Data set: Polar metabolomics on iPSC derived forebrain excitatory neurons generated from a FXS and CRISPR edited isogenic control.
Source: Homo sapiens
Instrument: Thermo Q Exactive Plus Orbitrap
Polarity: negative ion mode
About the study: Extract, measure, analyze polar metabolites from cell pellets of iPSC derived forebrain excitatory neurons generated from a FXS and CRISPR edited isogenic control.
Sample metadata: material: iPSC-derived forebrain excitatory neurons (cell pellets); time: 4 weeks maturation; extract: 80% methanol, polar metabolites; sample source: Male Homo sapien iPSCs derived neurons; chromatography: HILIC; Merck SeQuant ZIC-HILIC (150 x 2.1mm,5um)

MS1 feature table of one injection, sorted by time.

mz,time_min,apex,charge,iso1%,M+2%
223.103,3.10,5.5e4,-,-,-
166.017,3.10,3.7e4,-,-,-
190.054,3.13,8.6e4,-,-,-
151.070,3.13,8.1e4,-,-,-
141.030,3.13,6.9e4,-,-,-
139.061,3.13,6.5e4,-,-,-
163.112,3.13,5.9e4,-,-,-
155.045,3.13,5.6e4,-,-,-
124.014,3.13,5.5e4,-,-,-
131.060,3.13,5.2e4,-,-,-
76.987,3.13,5.2e4,-,-,-
93.027,3.13,5.2e4,-,-,-
206.068,3.13,5.2e4,-,-,-
90.970,3.13,4.9e4,-,-,-
168.077,3.13,4.5e4,-,-,-
85.039,3.13,4.3e4,-,-,-
123.901,3.13,4.0e4,-,-,-
106.980,3.15,8.3e4,-,-,-
133.991,3.15,7.8e4,-,-,-
111.008,3.15,3.9e4,-,-,-
146.965,3.17,5.0e4,-,-,-
795.560,3.17,4.1e4,-,-,-
148.014,3.20,4.3e4,-,-,-
220.101,3.20,3.1e4,-,-,-
79.956,3.22,7.5e4,-,-,-
162.959,3.22,5.9e4,-,-,-
132.867,3.22,4.5e4,-,-,-
194.905,3.22,4.3e4,-,-,-
126.055,3.22,4.3e4,-,-,-
355.045,3.25,9.9e4,1,14,-
100.984,3.25,8.0e4,-,-,-
355.055,3.25,5.1e4,-,-,-
185.154,3.25,4.1e4,-,-,-
609.175,3.25,3.5e4,-,-,-
126.929,3.27,2.3e5,-,-,-
128.937,3.27,1.6e5,-,-,-
97.162,3.27,4.3e4,-,-,-
245.068,3.27,3.2e4,-,-,-
133.065,3.29,1.2e5,-,-,-
158.081,3.29,7.5e4,-,-,-
125.071,3.29,5.3e4,-,-,-
197.058,3.29,5.0e4,-,-,-
255.240,3.29,4.8e4,-,-,-
179.093,3.29,4.2e4,-,-,-
266.080,3.29,3.6e4,-,-,-
294.135,3.29,3.6e4,-,-,-
269.104,3.29,3.3e4,-,-,-
107.037,3.32,1.9e5,-,-,-
70.945,3.32,1.1e5,-,-,-
165.091,3.32,9.8e4,-,-,-
352.041,3.32,8.7e4,-,-,-
227.068,3.32,7.1e4,-,-,-
176.093,3.32,5.2e4,-,-,-
112.003,3.32,4.7e4,-,-,-
124.014,3.32,4.4e4,-,-,-
194.056,3.32,4.3e4,-,-,-
220.101,3.32,3.3e4,-,-,-
247.095,3.32,3.2e4,-,-,-
164.071,3.34,1.7e5,-,-,-
135.970,3.34,1.1e5,-,-,-
97.003,3.34,1.1e5,-,-,-
72.942,3.34,9.4e4,-,-,-
122.975,3.34,7.9e4,-,-,-
139.014,3.34,7.0e4,-,-,-
109.003,3.34,6.2e4,-,-,-
96.044,3.34,5.2e4,-,-,-
93.027,3.34,5.0e4,-,-,-
163.070,3.34,4.8e4,-,-,-
254.879,3.34,4.7e4,-,-,-
236.079,3.34,4.1e4,-,-,-
386.183,3.34,3.3e4,-,-,-
278.858,3.34,3.2e4,-,-,-
72.992,3.37,1.2e5,-,-,-
224.023,3.37,1.2e5,-,-,-
136.014,3.37,9.2e4,-,-,-
164.065,3.37,8.7e4,-,-,-
73.016,3.37,8.3e4,-,-,-
168.040,3.37,8.3e4,-,-,-
122.024,3.37,7.5e4,-,-,-
239.068,3.37,7.1e4,-,-,-
375.031,3.37,6.7e4,-,-,-
178.073,3.37,5.8e4,-,-,-
153.066,3.37,5.8e4,-,-,-
215.105,3.37,5.5e4,-,-,-
229.092,3.37,4.5e4,-,-,-
306.111,3.37,3.7e4,-,-,-
261.089,3.37,3.5e4,-,-,-
93.019,3.37,3.5e4,-,-,-
260.079,3.37,3.4e4,-,-,-
99.007,3.41,1.5e5,-,-,-
152.985,3.41,5.0e4,-,-,-
357.062,3.41,4.1e4,-,-,-
126.940,3.44,2.0e5,-,-,-
170.081,3.44,8.6e4,-,-,-
220.101,3.44,4.2e4,-,-,-
542.218,3.44,3.7e4,1,18,-
117.019,3.46,1.6e5,-,-,-
99.044,3.46,3.8e4,-,-,-
188.046,3.49,5.0e4,-,-,-
228.100,3.49,4.7e4,-,-,-
221.068,3.49,4.5e4,-,-,-
283.132,3.49,4.4e4,-,-,-
176.038,3.49,4.3e4,-,-,-
262.085,3.49,4.2e4,-,-,-
232.120,3.49,4.0e4,-,-,-
238.093,3.49,3.9e4,-,-,-
103.029,3.49,3.8e4,-,-,-
293.127,3.49,3.0e4,-,-,-
199.098,3.51,7.4e4,-,-,-
126.055,3.51,5.0e4,-,-,-
204.052,3.51,4.9e4,-,-,-
242.087,3.51,3.4e4,-,-,-
166.017,3.51,3.3e4,-,-,-
172.957,3.53,6.2e4,-,-,-
111.044,3.56,7.4e4,-,-,-
220.101,3.56,4.5e4,-,-,-
138.019,3.58,8.9e4,-,-,-
139.014,3.58,6.1e4,-,-,-
144.066,3.58,5.1e4,-,-,-
122.966,3.58,4.9e4,-,-,-
90.970,3.58,4.8e4,-,-,-
113.023,3.58,4.5e4,-,-,-
185.154,3.58,3.0e4,-,-,-
117.055,3.61,1.4e5,-,-,-
115.014,3.61,1.2e5,-,-,-
100.003,3.61,8.8e4,-,-,-
106.043,3.61,8.2e4,-,-,-
199.978,3.61,8.1e4,-,-,-
208.062,3.61,5.8e4,-,-,-
127.014,3.61,5.3e4,-,-,-
163.070,3.61,4.5e4,-,-,-
99.055,3.61,4.3e4,-,-,-
107.039,3.61,4.1e4,-,-,-
123.901,3.61,3.4e4,-,-,-
98.035,3.63,1.4e5,-,-,-
139.061,3.63,6.3e4,-,-,-
164.057,3.63,6.1e4,-,-,-
141.020,3.63,6.1e4,-,-,-
176.065,3.63,6.0e4,-,-,-
125.071,3.63,5.9e4,-,-,-
103.029,3.63,5.2e4,-,-,-
188.065,3.63,4.8e4,-,-,-
171.030,3.63,4.4e4,-,-,-
130.050,3.63,4.1e4,-,-,-
117.020,3.66,2.3e5,-,-,-
123.030,3.66,8.1e4,-,-,-
178.073,3.66,8.0e4,-,-,-
141.066,3.66,7.7e4,-,-,-
137.071,3.66,7.1e4,-,-,-
168.041,3.66,5.9e4,-,-,-
175.025,3.66,5.5e4,-,-,-
168.077,3.66,5.2e4,-,-,-
174.030,3.66,4.9e4,-,-,-
211.081,3.66,4.9e4,-,-,-
93.027,3.66,4.8e4,-,-,-
198.041,3.66,4.4e4,-,-,-
112.003,3.66,4.0e4,-,-,-
214.092,3.66,3.9e4,-,-,-
151.014,3.66,3.7e4,-,-,-
135.055,3.68,2.7e5,-,-,-
108.044,3.68,8.8e4,-,-,-
71.012,3.68,8.2e4,-,-,-
151.070,3.68,6.6e4,-,-,-
76.987,3.68,6.5e4,-,-,-
121.003,3.68,6.0e4,-,-,-
124.014,3.68,5.8e4,-,-,-
92.013,3.68,5.7e4,-,-,-
192.088,3.68,5.5e4,-,-,-
217.109,3.68,5.5e4,-,-,-
147.075,3.68,5.0e4,-,-,-
190.081,3.68,4.9e4,-,-,-
85.039,3.68,4.6e4,-,-,-
124.059,3.68,4.2e4,-,-,-
155.107,3.68,4.0e4,-,-,-
258.111,3.68,3.8e4,-,-,-
224.069,3.68,3.1e4,-,-,-
84.044,3.70,5.1e4,-,-,-
153.066,3.70,4.6e4,-,-,-
95.979,3.70,3.8e4,-,-,-
149.035,3.73,1.2e5,-,-,-
152.082,3.73,7.6e4,-,-,-
155.045,3.73,6.9e4,-,-,-
119.048,3.73,6.8e4,-,-,-
149.071,3.73,6.2e4,-,-,-
182.056,3.73,5.7e4,-,-,-
145.059,3.73,5.6e4,-,-,-
245.116,3.73,5.1e4,-,-,-
175.098,3.73,5.0e4,-,-,-
93.019,3.73,4.9e4,-,-,-
124.039,3.73,4.9e4,-,-,-
148.014,3.73,4.7e4,-,-,-
211.062,3.73,4.6e4,-,-,-
178.081,3.73,4.3e4,-,-,-
309.122,3.73,3.5e4,-,-,-
242.116,3.73,3.5e4,-,-,-
188.046,3.73,3.5e4,-,-,-
254.080,3.73,3.4e4,-,-,-
168.049,3.75,6.5e4,-,-,-
144.043,3.75,5.6e4,-,-,-
165.018,3.75,5.4e4,-,-,-
204.077,3.75,4.7e4,-,-,-
204.052,3.75,4.6e4,-,-,-
250.085,3.78,5.8e4,-,-,-
99.055,3.78,5.3e4,-,-,-
151.039,3.78,4.0e4,-,-,-
135.986,3.78,3.5e4,-,-,-
144.066,3.82,5.6e4,-,-,-
106.980,3.85,7.2e4,-,-,-
119.070,3.85,5.5e4,-,-,-
138.055,3.85,5.0e4,-,-,-
167.107,3.85,4.0e4,-,-,-
136.039,3.85,3.3e4,-,-,-
152.001,3.87,1.9e5,-,-,-
150.055,3.87,1.7e5,-,-,-
222.078,3.87,9.2e4,-,-,-
201.041,3.87,7.5e4,-,-,-
282.111,3.87,7.4e4,-,-,-
129.045,3.87,5.9e4,-,-,-
265.121,3.87,5.7e4,-,-,-
103.998,3.87,5.4e4,-,-,-
127.039,3.87,4.8e4,-,-,-
160.087,3.87,4.7e4,-,-,-
123.038,3.87,4.5e4,-,-,-
280.132,3.87,4.4e4,-,-,-
228.053,3.87,4.0e4,-,-,-
260.115,3.87,3.9e4,-,-,-
233.068,3.87,3.8e4,-,-,-
299.127,3.87,3.3e4,-,-,-
287.126,3.87,3.3e4,-,-,-
227.057,3.87,3.2e4,-,-,-
229.092,3.87,3.1e4,-,-,-
225.097,3.87,3.0e4,-,-,-
106.037,3.92,5.9e4,-,-,-
155.045,3.92,5.0e4,-,-,-
95.979,3.92,3.5e4,-,-,-
468.129,3.93,7.4e4,-,-,-
117.020,3.95,1.8e5,-,-,-
120.032,3.95,5.3e4,-,-,-
72.008,3.95,4.7e4,-,-,-
124.059,3.95,4.5e4,-,-,-
211.081,3.95,4.5e4,-,-,-
139.061,3.95,4.3e4,-,-,-
110.071,3.95,4.2e4,-,-,-
168.077,3.95,4.0e4,-,-,-
139.006,3.95,3.5e4,-,-,-
224.104,3.97,1.6e5,-,-,-
166.050,3.97,8.6e4,-,-,-
79.956,3.97,5.2e4,-,-,-
80.010,3.97,4.5e4,-,-,-
151.014,3.97,4.4e4,-,-,-
145.014,3.97,4.3e4,-,-,-
126.055,3.97,4.0e4,-,-,-
129.018,3.99,1.1e5,-,-,-
155.070,3.99,6.4e4,-,-,-
109.051,3.99,4.4e4,-,-,-
820.571,3.99,3.8e4,-,-,-
248.973,4.02,4.4e4,-,-,-
144.043,4.02,3.6e4,-,-,-
188.046,4.02,3.6e4,-,-,-
106.043,4.04,1.0e5,-,-,-
294.111,4.04,5.1e4,-,-,-
171.030,4.04,5.1e4,-,-,-
163.025,4.04,4.8e4,-,-,-
147.075,4.04,4.4e4,-,-,-
136.039,4.04,4.2e4,-,-,-
167.107,4.04,4.1e4,-,-,-
207.052,4.04,3.9e4,-,-,-
148.014,4.04,3.9e4,-,-,-
194.057,4.04,3.8e4,-,-,-
290.116,4.04,3.7e4,-,-,-
258.111,4.04,3.4e4,-,-,-
279.112,4.04,3.2e4,-,-,-
136.990,4.09,1.4e5,-,-,-
107.038,4.11,1.2e5,-,-,-
134.054,4.11,7.4e4,-,-,-
174.030,4.11,6.2e4,-,-,-
228.932,4.14,8.2e4,-,-,-
141.091,4.14,3.3e4,-,-,-
149.054,4.16,1.0e5,-,-,-
215.104,4.16,7.6e4,-,-,-
160.070,4.16,7.5e4,-,-,-
190.081,4.16,5.6e4,-,-,-
122.966,4.16,5.4e4,-,-,-
163.070,4.16,4.9e4,-,-,-
221.068,4.16,4.1e4,-,-,-
154.946,4.16,3.9e4,-,-,-
154.025,4.16,3.8e4,-,-,-
156.031,4.16,3.7e4,-,-,-
158.126,4.16,3.5e4,-,-,-
103.029,4.16,3.3e4,-,-,-
76.003,4.19,2.4e5,-,-,-
148.062,4.19,1.7e5,-,-,-
94.040,4.19,1.2e5,-,-,-
188.082,4.19,6.4e4,-,-,-
199.081,4.19,6.3e4,-,-,-
152.082,4.19,6.1e4,-,-,-
124.014,4.19,5.8e4,-,-,-
136.998,4.19,5.6e4,-,-,-
206.068,4.19,5.6e4,-,-,-
129.045,4.19,5.5e4,-,-,-
167.045,4.19,5.4e4,-,-,-
109.051,4.19,4.9e4,-,-,-
174.086,4.19,4.5e4,-,-,-
192.041,4.19,4.3e4,-,-,-
153.066,4.19,4.3e4,-,-,-
217.109,4.19,3.7e4,-,-,-
117.055,4.19,3.4e4,-,-,-
83.043,4.19,3.2e4,-,-,-
103.039,4.21,8.8e4,-,-,-
95.979,4.21,4.5e4,-,-,-
100.998,4.26,1.1e5,-,-,-
106.043,4.26,9.7e4,-,-,-
83.032,4.26,5.0e4,-,-,-
94.037,4.26,3.9e4,-,-,-
115.039,4.28,1.6e5,-,-,-
172.051,4.28,1.4e5,-,-,-
218.068,4.28,1.2e5,-,-,-
119.043,4.28,1.1e5,-,-,-
154.061,4.28,9.1e4,-,-,-
197.058,4.28,8.6e4,-,-,-
186.041,4.28,7.7e4,-,-,-
137.054,4.28,6.9e4,-,-,-
186.067,4.28,6.8e4,-,-,-
131.060,4.28,6.7e4,-,-,-
145.059,4.28,6.2e4,-,-,-
96.044,4.28,5.9e4,-,-,-
198.041,4.28,4.9e4,-,-,-
203.076,4.28,4.5e4,-,-,-
162.041,4.28,4.1e4,-,-,-
188.046,4.28,4.1e4,-,-,-
148.014,4.28,3.7e4,-,-,-
130.050,4.28,3.7e4,-,-,-
178.025,4.28,3.7e4,-,-,-
185.154,4.28,3.5e4,-,-,-
147.055,4.31,9.4e4,-,-,-
215.068,4.31,8.5e4,-,-,-
208.062,4.31,6.3e4,-,-,-
192.088,4.31,5.9e4,-,-,-
221.104,4.31,5.7e4,-,-,-
201.041,4.31,5.7e4,-,-,-
168.077,4.31,5.6e4,-,-,-
123.038,4.31,5.3e4,-,-,-
120.032,4.31,5.2e4,-,-,-
265.085,4.31,5.1e4,-,-,-
171.030,4.31,5.1e4,-,-,-
160.087,4.31,4.4e4,-,-,-
164.001,4.33,1.0e5,-,-,-
141.020,4.33,6.8e4,-,-,-
127.014,4.33,6.0e4,-,-,-
312.012,4.33,4.6e4,-,-,-
86.939,4.33,4.4e4,-,-,-
325.108,4.33,3.7e4,1,14,-
162.959,4.36,1.3e5,-,-,-
192.077,4.36,6.7e4,-,-,-
154.086,4.36,6.2e4,-,-,-
220.101,4.38,2.6e5,-,-,-
87.007,4.38,1.4e5,-,-,-
139.061,4.38,5.9e4,-,-,-
163.050,4.38,5.6e4,-,-,-
226.092,4.38,5.4e4,-,-,-
176.065,4.38,5.2e4,-,-,-
124.059,4.38,4.8e4,-,-,-
269.079,4.38,3.7e4,-,-,-
155.045,4.40,8.5e4,-,-,-
106.036,4.40,8.0e4,-,-,-
103.998,4.40,6.3e4,-,-,-
110.071,4.40,5.8e4,-,-,-
216.052,4.40,5.7e4,-,-,-
113.023,4.40,5.1e4,-,-,-
189.033,4.40,4.8e4,-,-,-
165.018,4.40,4.7e4,-,-,-
192.041,4.40,4.7e4,-,-,-
80.010,4.40,4.5e4,-,-,-
178.025,4.40,4.1e4,-,-,-
129.029,4.40,4.1e4,-,-,-
148.014,4.40,4.0e4,-,-,-
211.081,4.43,6.0e4,-,-,-
279.100,4.43,4.1e4,-,-,-
154.025,4.43,3.8e4,-,-,-
162.030,4.45,1.5e5,-,-,-
95.974,4.45,1.3e5,-,-,-
92.032,4.45,1.1e5,-,-,-
141.020,4.45,6.5e4,-,-,-
199.081,4.45,6.0e4,-,-,-
112.003,4.45,4.9e4,-,-,-
167.045,4.45,4.8e4,-,-,-
197.046,4.45,3.8e4,-,-,-
109.051,4.45,3.7e4,-,-,-
94.029,4.48,1.9e5,-,-,-
132.011,4.48,1.3e5,-,-,-
131.043,4.48,1.1e5,-,-,-
121.059,4.48,1.1e5,-,-,-
109.003,4.48,1.0e5,-,-,-
106.044,4.48,9.2e4,-,-,-
126.030,4.48,8.6e4,-,-,-
121.003,4.48,8.4e4,-,-,-
217.084,4.48,8.1e4,-,-,-
73.016,4.48,7.0e4,-,-,-
124.014,4.48,6.8e4,-,-,-
163.070,4.48,6.1e4,-,-,-
